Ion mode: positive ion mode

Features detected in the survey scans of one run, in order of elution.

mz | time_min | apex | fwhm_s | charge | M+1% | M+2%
488.411 | 16.41 | 9.5e1 | 6 | - | - | -
659.500 | 16.41 | 7.9e1 | 3 | - | - | -
853.554 | 16.41 | 7.6e1 | 4 | - | - | -
527.528 | 16.41 | 6.5e1 | 10 | - | - | -
143.961 | 16.41 | 4.6e1 | 8 | - | - | -
847.622 | 16.41 | 3.9e1 | 4 | - | - | -
186.981 | 16.41 | 3.9e1 | 7 | - | - | -
379.299 | 16.42 | 1.2e2 | 41 | - | - | -
627.529 | 16.42 | 9.5e1 | 9 | - | - | -
641.547 | 16.42 | 9.3e1 | 6 | - | - | -
469.438 | 16.42 | 8.7e1 | 4 | - | - | -
846.630 | 16.42 | 7.8e1 | 6 | - | - | -
419.339 | 16.42 | 6.3e1 | 5 | - | - | -
456.440 | 16.42 | 6.1e1 | 12 | - | - | -
395.337 | 16.42 | 3.8e1 | 4 | - | - | -
516.440 | 16.43 | 1.1e2 | 31 | - | - | -
436.378 | 16.43 | 1.1e2 | 19 | - | - | -
652.652 | 16.43 | 1.0e2 | 7 | - | - | -
688.649 | 16.43 | 9.9e1 | 16 | - | - | -
690.668 | 16.43 | 9.7e1 | 7 | - | - | -
623.613 | 16.43 | 8.9e1 | 4 | - | - | -
712.614 | 16.43 | 8.1e1 | 10 | - | - | -
726.622 | 16.43 | 7.5e1 | 3 | - | - | -
669.580 | 16.43 | 7.3e1 | 7 | - | - | -
596.484 | 16.43 | 6.9e1 | 4 | - | - | -
397.333 | 16.43 | 5.9e1 | 7 | - | - | -
680.695 | 16.43 | 5.3e1 | 6 | - | - | -
291.254 | 16.43 | 5.1e1 | 6 | - | - | -
424.364 | 16.44 | 1.4e2 | 34 | - | - | -
455.386 | 16.44 | 1.3e2 | 3 | - | - | -
448.376 | 16.44 | 8.8e1 | 13 | - | - | -
730.443 | 16.44 | 8.7e1 | 3 | - | - | -
367.304 | 16.44 | 8.2e1 | 19 | - | - | -
663.641 | 16.44 | 7.5e1 | 10 | - | - | -
427.387 | 16.44 | 6.4e1 | 6 | - | - | -
724.650 | 16.44 | 5.5e1 | 5 | - | - | -
689.662 | 16.44 | 5.5e1 | 3 | - | - | -
761.566 | 16.44 | 4.7e1 | 3 | - | - | -
349.286 | 16.44 | 4.7e1 | 8 | - | - | -
149.027 | 16.44 | 3.7e1 | 4 | - | - | -
624.625 | 16.45 | 1.3e2 | 10 | - | - | -
676.647 | 16.45 | 1.2e2 | 9 | 1 | 53 | -
649.610 | 16.45 | 1.2e2 | 4 | - | - | -
802.606 | 16.45 | 8.0e1 | 7 | 1 | 68 | -
499.392 | 16.45 | 8.0e1 | 9 | - | - | -
611.604 | 16.45 | 7.9e1 | 5 | - | - | -
499.494 | 16.45 | 7.1e1 | 22 | - | - | -
433.342 | 16.45 | 7.0e1 | 10 | - | - | -
644.474 | 16.45 | 6.6e1 | 13 | - | - | -
809.515 | 16.45 | 6.6e1 | 3 | - | - | -
702.679 | 16.45 | 6.5e1 | 6 | 1 | 67 | -
413.370 | 16.45 | 5.3e1 | 5 | - | - | -
547.478 | 16.46 | 1.5e2 | 8 | - | - | -
512.402 | 16.46 | 1.4e2 | 55 | - | - | -
530.453 | 16.46 | 1.3e2 | 7 | - | - | -
479.415 | 16.46 | 1.3e2 | 5 | - | - | -
465.405 | 16.46 | 1.2e2 | 6 | - | - | -
464.406 | 16.46 | 1.2e2 | 6 | - | - | -
531.440 | 16.46 | 1.2e2 | 6 | - | - | -
629.538 | 16.46 | 1.2e2 | 5 | - | - | -
555.553 | 16.46 | 1.2e2 | 13 | - | - | -
638.640 | 16.46 | 1.1e2 | 4 | - | - | -
491.420 | 16.46 | 1.1e2 | 4 | - | - | -
422.362 | 16.46 | 9.2e1 | 11 | - | - | -
765.496 | 16.46 | 7.4e1 | 5 | - | - | -
759.579 | 16.46 | 6.8e1 | 7 | - | - | -
834.618 | 16.46 | 6.7e1 | 5 | - | - | -
511.378 | 16.46 | 6.2e1 | 8 | - | - | -
393.314 | 16.46 | 5.9e1 | 2 | - | - | -
420.353 | 16.46 | 5.2e1 | 13 | - | - | -
539.421 | 16.46 | 5.2e1 | 5 | - | - | -
742.586 | 16.46 | 3.9e1 | 4 | - | - | -
195.124 | 16.46 | 3.5e1 | 8 | - | - | -
631.569 | 16.46 | 1.2e2 | 6 | - | - | -
467.420 | 16.46 | 1.0e2 | 11 | - | - | -
462.385 | 16.46 | 9.6e1 | 5 | - | - | -
499.384 | 16.46 | 7.5e1 | 4 | - | - | -
653.648 | 16.46 | 7.4e1 | 6 | - | - | -
411.360 | 16.46 | 6.7e1 | 4 | - | - | -
442.342 | 16.46 | 4.0e1 | 3 | - | - | -
428.403 | 16.46 | 3.9e1 | 5 | - | - | -
749.516 | 16.47 | 1.5e2 | 5 | - | - | -
487.372 | 16.47 | 1.2e2 | 16 | - | - | -
459.343 | 16.47 | 9.7e1 | 9 | - | - | -
696.613 | 16.47 | 9.5e1 | 6 | - | - | -
758.577 | 16.47 | 7.5e1 | 7 | - | - | -
659.612 | 16.47 | 6.9e1 | 7 | - | - | -
540.426 | 16.47 | 6.8e1 | 7 | - | - | -
760.564 | 16.47 | 5.6e1 | 7 | - | - | -
389.279 | 16.47 | 5.2e1 | 9 | - | - | -
409.345 | 16.47 | 4.9e1 | 5 | - | - | -
478.421 | 16.48 | 1.4e2 | 17 | - | - | -
514.419 | 16.48 | 7.9e1 | 20 | - | - | -
624.521 | 16.48 | 7.4e1 | 5 | - | - | -
747.553 | 16.48 | 6.4e1 | 16 | - | - | -
458.355 | 16.48 | 4.7e1 | 5 | - | - | -
414.395 | 16.48 | 3.5e1 | 4 | - | - | -
705.500 | 16.49 | 1.5e2 | 8 | - | - | -
509.470 | 16.49 | 1.5e2 | 9 | - | - | -
651.647 | 16.49 | 7.9e1 | 5 | - | - | -
407.335 | 16.49 | 5.5e1 | 8 | - | - | -
353.283 | 16.49 | 4.0e1 | 4 | - | - | -
584.494 | 16.50 | 1.4e2 | 9 | - | - | -
545.461 | 16.50 | 1.1e2 | 11 | - | - | -
714.555 | 16.50 | 1.1e2 | 8 | 1 | 57 | -
585.490 | 16.50 | 1.1e2 | 10 | - | - | -
514.527 | 16.50 | 6.3e1 | 8 | - | - | -
660.478 | 16.50 | 5.7e1 | 5 | - | - | -
716.681 | 16.50 | 5.7e1 | 6 | - | - | -
528.543 | 16.50 | 5.1e1 | 9 | - | - | -
284.296 | 16.50 | 4.5e1 | 5 | - | - | -
475.388 | 16.51 | 1.0e2 | 19 | - | - | -
685.563 | 16.51 | 8.2e1 | 4 | - | - | -
456.427 | 16.51 | 7.7e1 | 4 | - | - | -
721.482 | 16.51 | 7.2e1 | 5 | - | - | -
639.529 | 16.51 | 6.6e1 | 4 | - | - | -
688.502 | 16.51 | 5.8e1 | 8 | - | - | -
406.332 | 16.51 | 5.6e1 | 10 | - | - | -
679.664 | 16.51 | 4.7e1 | 5 | - | - | -
589.527 | 16.52 | 1.5e2 | 16 | - | - | -
541.437 | 16.52 | 9.5e1 | 6 | - | - | -
471.357 | 16.52 | 6.5e1 | 4 | - | - | -
716.540 | 16.52 | 6.1e1 | 7 | - | - | -
355.290 | 16.52 | 5.6e1 | 7 | - | - | -
365.285 | 16.52 | 4.3e1 | 16 | - | - | -
638.630 | 16.52 | 1.5e2 | 3 | - | - | -
661.476 | 16.52 | 1.5e2 | 4 | - | - | -
478.428 | 16.52 | 1.3e2 | 6 | - | - | -
635.605 | 16.52 | 1.1e2 | 13 | - | - | -
652.642 | 16.52 | 1.0e2 | 4 | - | - | -
696.598 | 16.52 | 8.4e1 | 6 | - | - | -
740.643 | 16.52 | 7.2e1 | 5 | - | - | -
625.635 | 16.52 | 7.1e1 | 5 | - | - | -
597.609 | 16.52 | 6.3e1 | 3 | - | - | -
688.487 | 16.52 | 5.7e1 | 6 | - | - | -
705.676 | 16.52 | 4.8e1 | 5 | - | - | -
398.365 | 16.52 | 4.5e1 | 5 | - | - | -
529.415 | 16.53 | 1.5e2 | 3 | - | - | -
924.239 | 16.53 | 6.1e1 | 9 | - | - | -
713.575 | 16.53 | 5.5e1 | 4 | - | - | -
816.640 | 16.53 | 3.4e1 | 3 | - | - | -
561.501 | 16.54 | 1.4e2 | 11 | - | - | -
571.460 | 16.54 | 1.4e2 | 5 | - | - | -
735.440 | 16.54 | 1.3e2 | 4 | - | - | -
599.507 | 16.54 | 1.0e2 | 14 | - | - | -
513.404 | 16.54 | 9.6e1 | 7 | - | - | -
473.364 | 16.54 | 9.6e1 | 10 | - | - | -
435.362 | 16.54 | 8.8e1 | 7 | - | - | -
542.549 | 16.54 | 8.1e1 | 8 | - | - | -
393.309 | 16.54 | 8.0e1 | 4 | - | - | -
453.409 | 16.54 | 7.3e1 | 7 | - | - | -
469.444 | 16.54 | 6.9e1 | 9 | - | - | -
673.618 | 16.54 | 6.6e1 | 6 | - | - | -
625.622 | 16.54 | 5.7e1 | 6 | - | - | -
544.467 | 16.55 | 1.4e2 | 23 | - | - | -
493.436 | 16.55 | 1.3e2 | 10 | - | - | -
640.572 | 16.55 | 1.2e2 | 8 | - | - | -
658.614 | 16.55 | 1.1e2 | 6 | - | - | -
569.576 | 16.55 | 9.9e1 | 11 | - | - | -
647.607 | 16.55 | 9.6e1 | 16 | - | - | -
925.249 | 16.55 | 6.7e1 | 8 | 1 | 79 | -
355.293 | 16.55 | 6.1e1 | 4 | - | - | -
751.495 | 16.55 | 4.4e1 | 3 | - | - | -
410.350 | 16.56 | 1.5e2 | 9 | - | - | -
584.488 | 16.56 | 1.4e2 | 6 | - | - | -
543.436 | 16.56 | 1.3e2 | 14 | - | - | -
464.413 | 16.56 | 1.2e2 | 4 | - | - | -
582.474 | 16.56 | 1.2e2 | 7 | - | - | -
491.414 | 16.56 | 1.1e2 | 6 | - | - | -
654.577 | 16.56 | 1.0e2 | 11 | - | - | -
649.616 | 16.56 | 1.0e2 | 3 | - | - | -
470.453 | 16.56 | 9.4e1 | 5 | - | - | -
704.680 | 16.56 | 7.7e1 | 12 | - | - | -
411.349 | 16.56 | 7.1e1 | 4 | - | - | -
709.575 | 16.56 | 7.1e1 | 4 | - | - | -
615.158 | 16.56 | 6.3e1 | 8 | - | - | -
514.524 | 16.56 | 5.4e1 | 4 | - | - | -
694.694 | 16.56 | 5.0e1 | 5 | - | - | -
759.566 | 16.56 | 4.8e1 | 5 | - | - | -
391.289 | 16.57 | 1.4e2 | 8 | - | - | -
627.525 | 16.57 | 1.2e2 | 6 | - | - | -
465.398 | 16.57 | 1.1e2 | 4 | - | - | -
380.321 | 16.57 | 8.3e1 | 9 | - | - | -
699.562 | 16.57 | 6.8e1 | 4 | - | - | -
368.309 | 16.57 | 5.1e1 | 7 | - | - | -
363.292 | 16.57 | 4.3e1 | 4 | - | - | -
485.485 | 16.57 | 4.3e1 | 6 | - | - | -
617.453 | 16.57 | 1.5e2 | 9 | - | - | -
650.632 | 16.57 | 1.4e2 | 9 | - | - | -
598.505 | 16.57 | 1.3e2 | 11 | - | - | -
455.385 | 16.57 | 1.3e2 | 4 | - | - | -
676.648 | 16.57 | 1.2e2 | 9 | - | - | -
603.551 | 16.57 | 1.2e2 | 3 | - | - | -
599.499 | 16.57 | 1.1e2 | 4 | - | - | -
408.349 | 16.57 | 8.0e1 | 6 | - | - | -
540.435 | 16.57 | 8.0e1 | 11 | - | - | -
653.544 | 16.57 | 6.9e1 | 6 | - | - | -
661.634 | 16.57 | 6.3e1 | 3 | - | - | -
695.572 | 16.57 | 5.8e1 | 5 | - | - | -
345.243 | 16.57 | 4.3e1 | 4 | - | - | -
559.466 | 16.58 | 1.4e2 | 3 | - | - | -
490.426 | 16.58 | 1.2e2 | 2 | - | - | -
539.525 | 16.58 | 1.1e2 | 4 | - | - | -
458.358 | 16.58 | 5.6e1 | 3 | - | - | -
584.603 | 16.58 | 5.3e1 | 8 | - | - | -
601.507 | 16.59 | 1.4e2 | 3 | - | - | -
684.587 | 16.59 | 1.3e2 | 14 | - | - | -
640.556 | 16.59 | 1.2e2 | 5 | - | - | -
487.377 | 16.59 | 1.2e2 | 7 | - | - | -
491.423 | 16.59 | 1.1e2 | 3 | - | - | -
712.618 | 16.59 | 8.8e1 | 8 | - | - | -
699.587 | 16.59 | 8.6e1 | 7 | - | - | -
426.393 | 16.59 | 7.0e1 | 16 | - | - | -
409.355 | 16.59 | 6.2e1 | 3 | - | - | -
654.200 | 16.59 | 5.5e1 | 9 | - | - | -
625.185 | 16.60 | 1.1e2 | 9 | - | - | -
451.380 | 16.60 | 1.0e2 | 6 | - | - | -
499.391 | 16.60 | 9.0e1 | 12 | - | - | -
682.611 | 16.60 | 9.0e1 | 6 | - | - | -
515.410 | 16.60 | 8.1e1 | 4 | - | - | -
596.495 | 16.60 | 7.1e1 | 5 | - | - | -
554.444 | 16.60 | 7.0e1 | 3 | - | - | -
217.105 | 16.60 | 6.9e1 | 20 | - | - | -
556.570 | 16.60 | 6.8e1 | 16 | - | - | -
575.407 | 16.60 | 5.3e1 | 4 | - | - | -
625.639 | 16.60 | 4.8e1 | 4 | - | - | -
703.673 | 16.60 | 4.7e1 | 5 | - | - | -
668.588 | 16.61 | 1.3e2 | 3 | - | - | -
473.358 | 16.61 | 1.0e2 | 12 | - | - | -
501.403 | 16.61 | 9.0e1 | 5 | - | - | -
382.330 | 16.61 | 4.9e1 | 14 | - | - | -
585.490 | 16.62 | 1.2e2 | 10 | - | - | -
559.479 | 16.62 | 1.1e2 | 4 | - | - | -
459.342 | 16.62 | 1.1e2 | 11 | - | - | -
516.433 | 16.62 | 1.0e2 | 7 | - | - | -
555.432 | 16.62 | 6.4e1 | 4 | - | - | -
471.361 | 16.62 | 6.3e1 | 8 | - | - | -
456.441 | 16.62 | 6.1e1 | 4 | - | - | -
727.622 | 16.62 | 6.0e1 | 6 | - | - | -
639.511 | 16.62 | 5.9e1 | 4 | - | - | -
687.632 | 16.62 | 4.7e1 | 6 | - | - | -
788.284 | 16.62 | 4.4e1 | 3 | - | - | -
481.430 | 16.63 | 1.5e2 | 17 | - | - | -
633.593 | 16.63 | 1.3e2 | 13 | - | - | -
654.590 | 16.63 | 9.4e1 | 8 | - | - | -
402.283 | 16.63 | 5.8e1 | 5 | - | - | -
677.470 | 16.63 | 5.0e1 | 5 | - | - | -
802.616 | 16.63 | 4.7e1 | 6 | - | - | -
717.680 | 16.63 | 3.5e1 | 5 | - | - | -
667.666 | 16.63 | 3.4e1 | 4 | - | - | -
567.556 | 16.63 | 1.4e2 | 14 | - | - | -
557.451 | 16.63 | 1.3e2 | 17 | - | - | -
425.367 | 16.63 | 8.6e1 | 8 | - | - | -
533.354 | 16.63 | 5.8e1 | 6 | - | - | -
338.338 | 16.63 | 3.8e1 | 4 | - | - | -
501.397 | 16.64 | 1.2e2 | 5 | - | - | -
789.576 | 16.64 | 4.4e1 | 5 | - | - | -
498.391 | 16.65 | 1.4e2 | 33 | - | - | -
617.564 | 16.65 | 1.2e2 | 14 | - | - | -
460.373 | 16.65 | 7.3e1 | 27 | - | - | -
660.482 | 16.65 | 6.5e1 | 6 | - | - | -
577.383 | 16.65 | 5.7e1 | 8 | - | - | -
500.513 | 16.65 | 5.6e1 | 7 | - | - | -
102.094 | 16.65 | 4.3e1 | 3 | - | - | -
353.286 | 16.65 | 4.2e1 | 6 | - | - | -
708.489 | 16.65 | 4.1e1 | 5 | - | - | -
363.291 | 16.65 | 4.0e1 | 5 | - | - | -
674.633 | 16.66 | 1.3e2 | 9 | - | - | -
505.438 | 16.66 | 1.2e2 | 11 | - | - | -
423.348 | 16.66 | 1.1e2 | 17 | - | - | -
678.659 | 16.66 | 9.2e1 | 3 | - | - | -
749.514 | 16.66 | 6.0e1 | 9 | - | - | -
407.328 | 16.66 | 5.5e1 | 11 | - | - | -
619.423 | 16.66 | 5.3e1 | 4 | - | - | -
539.516 | 16.67 | 1.5e2 | 11 | - | - | -
690.663 | 16.67 | 1.2e2 | 23 | - | - | -
447.338 | 16.67 | 1.1e2 | 3 | - | - | -
475.381 | 16.67 | 1.1e2 | 6 | - | - | -
502.426 | 16.67 | 9.3e1 | 6 | - | - | -
415.296 | 16.67 | 9.3e1 | 36 | - | - | -
488.402 | 16.67 | 8.3e1 | 8 | - | - | -
427.385 | 16.67 | 5.5e1 | 6 | - | - | -
291.250 | 16.67 | 4.8e1 | 6 | - | - | -
610.614 | 16.68 | 1.3e2 | 10 | - | - | -
467.412 | 16.68 | 1.3e2 | 3 | - | - | -
525.504 | 16.68 | 1.3e2 | 14 | - | - | -
543.429 | 16.68 | 1.1e2 | 4 | - | - | -
652.652 | 16.68 | 1.1e2 | 11 | - | - | -
462.397 | 16.68 | 8.8e1 | 7 | - | - | -
397.335 | 16.68 | 8.3e1 | 10 | - | - | -
381.317 | 16.68 | 7.4e1 | 19 | - | - | -
707.483 | 16.68 | 7.2e1 | 7 | - | - | -
583.478 | 16.68 | 6.7e1 | 8 | - | - | -
355.301 | 16.68 | 4.6e1 | 5 | - | - | -
531.430 | 16.68 | 1.4e2 | 3 | - | - | -
466.426 | 16.68 | 1.4e2 | 5 | - | - | -
603.541 | 16.68 | 1.3e2 | 4 | - | - | -
335.276 | 16.68 | 1.2e2 | 30 | - | - | -
627.534 | 16.68 | 9.5e1 | 5 | - | - | -
625.630 | 16.68 | 5.3e1 | 3 | - | - | -
389.283 | 16.68 | 4.4e1 | 5 | - | - | -
184.990 | 16.68 | 3.2e1 | 5 | - | - | -
587.493 | 16.69 | 1.3e2 | 8 | - | - | -
676.638 | 16.69 | 1.2e2 | 3 | - | - | -
490.419 | 16.69 | 1.2e2 | 7 | - | - | -
450.393 | 16.69 | 1.1e2 | 2 | - | - | -
477.408 | 16.69 | 1.0e2 | 9 | - | - | -
625.517 | 16.69 | 7.9e1 | 3 | - | - | -
702.675 | 16.69 | 7.7e1 | 6 | - | - | -
471.352 | 16.69 | 6.8e1 | 5 | - | - | -
653.671 | 16.69 | 4.1e1 | 14 | - | - | -
466.422 | 16.70 | 1.5e2 | 11 | - | - | -
470.451 | 16.70 | 9.5e1 | 6 | - | - | -
422.360 | 16.70 | 7.9e1 | 5 | - | - | -
659.606 | 16.70 | 7.4e1 | 5 | - | - | -
789.587 | 16.70 | 5.2e1 | 5 | - | - | -
444.338 | 16.70 | 5.1e1 | 11 | - | - | -
605.564 | 16.71 | 1.5e2 | 4 | - | - | -
654.578 | 16.71 | 1.1e2 | 5 | - | - | -
685.574 | 16.71 | 8.7e1 | 8 | - | - | -
425.374 | 16.71 | 8.5e1 | 4 | - | - | -
501.408 | 16.71 | 8.0e1 | 3 | - | - | -
788.598 | 16.71 | 7.0e1 | 6 | - | - | -
542.550 | 16.71 | 6.2e1 | 8 | - | - | -
832.614 | 16.71 | 4.1e1 | 6 | - | - | -
581.568 | 16.72 | 1.5e2 | 4 | - | - | -
526.417 | 16.72 | 1.4e2 | 4 | - | - | -
543.441 | 16.72 | 1.2e2 | 5 | - | - | -
556.566 | 16.72 | 7.6e1 | 12 | - | - | -
791.584 | 16.72 | 5.5e1 | 6 | - | - | -
355.288 | 16.72 | 4.5e1 | 4 | - | - | -
479.424 | 16.73 | 1.2e2 | 4 | - | - | -
692.661 | 16.73 | 1.0e2 | 5 | - | - | -
462.391 | 16.73 | 1.0e2 | 12 | - | - | -
627.520 | 16.73 | 9.6e1 | 4 | - | - | -
448.376 | 16.73 | 8.5e1 | 10 | - | - | -
746.554 | 16.73 | 7.5e1 | 4 | - | - | -
730.549 | 16.73 | 5.4e1 | 6 | - | - | -
687.639 | 16.73 | 4.1e1 | 3 | - | - | -
455.397 | 16.74 | 1.1e2 | 4 | - | - | -
651.642 | 16.74 | 7.5e1 | 11 | - | - | -
666.670 | 16.74 | 7.1e1 | 3 | - | - | -
745.570 | 16.74 | 7.0e1 | 11 | - | - | -
584.592 | 16.74 | 6.6e1 | 4 | - | - | -
486.386 | 16.74 | 6.4e1 | 4 | - | - | -
433.343 | 16.74 | 6.3e1 | 18 | - | - | -
514.522 | 16.74 | 5.9e1 | 9 | - | - | -
414.276 | 16.74 | 5.2e1 | 5 | - | - | -
802.621 | 16.74 | 4.5e1 | 4 | - | - | -
660.614 | 16.74 | 1.5e2 | 3 | - | - | -
533.469 | 16.74 | 1.4e2 | 19 | - | - | -
313.233 | 16.74 | 5.7e1 | 11 | - | - | -
336.292 | 16.74 | 5.1e1 | 2 | - | - | -
545.466 | 16.75 | 1.1e2 | 11 | - | - | -
487.370 | 16.75 | 1.1e2 | 4 | - | - | -
647.612 | 16.75 | 1.1e2 | 10 | - | - | -
450.397 | 16.75 | 1.1e2 | 8 | - | - | -
513.409 | 16.75 | 9.6e1 | 5 | - | - | -
693.573 | 16.75 | 6.9e1 | 4 | - | - | -
639.632 | 16.75 | 6.4e1 | 8 | - | - | -
625.629 | 16.75 | 5.9e1 | 4 | - | - | -
412.381 | 16.75 | 5.3e1 | 4 | - | - | -
768.621 | 16.75 | 5.0e1 | 4 | - | - | -
291.255 | 16.75 | 4.8e1 | 5 | - | - | -
635.418 | 16.75 | 3.8e1 | 6 | - | - | -
569.461 | 16.76 | 9.5e1 | 5 | - | - | -
583.586 | 16.76 | 9.2e1 | 5 | - | - | -
625.525 | 16.76 | 8.9e1 | 5 | - | - | -
686.638 | 16.76 | 8.0e1 | 15 | - | - | -
429.316 | 16.76 | 6.9e1 | 4 | - | - | -
702.663 | 16.76 | 6.9e1 | 5 | 1 | 60 | -
472.378 | 16.76 | 5.1e1 | 7 | - | - | -
500.504 | 16.76 | 4.6e1 | 8 | - | - | -
444.349 | 16.76 | 4.5e1 | 5 | - | - | -
469.403 | 16.77 | 1.3e2 | 8 | - | - | -
584.483 | 16.77 | 1.3e2 | 4 | - | - | -
357.258 | 16.77 | 1.2e2 | 52 | - | - | -
689.647 | 16.77 | 6.0e1 | 10 | - | - | -
451.389 | 16.78 | 1.3e2 | 22 | - | - | -
629.536 | 16.78 | 1.3e2 | 8 | - | - | -
454.361 | 16.78 | 1.1e2 | 5 | - | - | -
439.389 | 16.78 | 1.0e2 | 7 | - | - | -
470.459 | 16.78 | 7.8e1 | 8 | - | - | -
453.407 | 16.78 | 6.9e1 | 3 | - | - | -
716.551 | 16.78 | 6.3e1 | 6 | - | - | -
434.367 | 16.78 | 5.9e1 | 5 | - | - | -
772.568 | 16.78 | 4.6e1 | 7 | - | - | -
389.277 | 16.78 | 4.5e1 | 11 | - | - | -
542.435 | 16.79 | 1.5e2 | 28 | - | - | -
485.380 | 16.79 | 1.5e2 | 5 | - | - | -
598.504 | 16.79 | 1.2e2 | 5 | - | - | -
543.435 | 16.79 | 1.2e2 | 7 | - | - | -
474.384 | 16.79 | 8.7e1 | 6 | - | - | -
515.419 | 16.79 | 8.7e1 | 7 | - | - | -
422.366 | 16.79 | 8.3e1 | 8 | - | - | -
486.393 | 16.79 | 7.7e1 | 7 | - | - | -
411.362 | 16.79 | 7.6e1 | 8 | - | - | -
704.686 | 16.79 | 7.5e1 | 6 | - | - | -
725.614 | 16.79 | 5.0e1 | 5 | - | - | -
521.469 | 16.79 | 1.5e2 | 12 | - | - | -
